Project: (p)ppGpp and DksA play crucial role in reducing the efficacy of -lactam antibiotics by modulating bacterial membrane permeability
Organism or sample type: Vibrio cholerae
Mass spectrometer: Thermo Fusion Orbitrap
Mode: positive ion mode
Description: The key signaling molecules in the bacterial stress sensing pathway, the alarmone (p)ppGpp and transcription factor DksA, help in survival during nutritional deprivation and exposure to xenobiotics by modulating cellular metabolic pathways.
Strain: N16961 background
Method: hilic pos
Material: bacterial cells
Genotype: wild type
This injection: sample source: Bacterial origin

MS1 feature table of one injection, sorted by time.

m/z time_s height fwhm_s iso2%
206.1023 362 2.5e4 11 -
206.0668 362 2.4e4 283 -
358.1973 362 1.7e4 9 -
225.9703 364 9.3e4 9 -
827.1634 364 9.0e4 7 -
275.1350 364 8.9e4 5 -
286.0324 364 8.8e4 7 -
200.1757 364 8.6e4 9 -
668.0267 364 8.5e4 7 -
630.0710 364 7.5e4 7 -
648.2724 364 6.7e4 7 -
148.0409 364 5.8e4 9 -
176.0916 364 4.8e4 9 -
131.0470 364 4.8e4 7 -
192.0243 364 4.0e4 11 -
242.0538 364 3.4e4 9 -
186.0761 364 3.2e4 18 -
192.1594 364 3.1e4 7 -
395.0056 364 2.7e4 7 -
328.0905 364 2.7e4 7 -
134.0813 364 2.5e4 13 -
923.4624 364 2.4e4 9 -
100.1122 364 2.4e4 158 -
280.0967 364 1.8e4 78 -
180.1594 364 1.6e4 25 -
247.2268 364 1.5e4 92 -
222.1125 364 1.2e4 105 -
287.0641 365 1.0e5 9 -
333.0606 365 9.0e4 7 -
132.0769 365 8.8e4 7 -
355.0515 365 8.5e4 7 -
308.0912 365 8.0e4 9 -
457.1119 365 7.1e4 9 -
85.0286 365 6.9e4 7 -
346.0471 365 6.0e4 7 -
273.1810 365 6.0e4 7 -
227.0339 365 4.7e4 9 -
590.0899 365 4.2e4 7 -
188.0145 365 4.0e4 7 -
117.0659 365 3.7e4 9 -
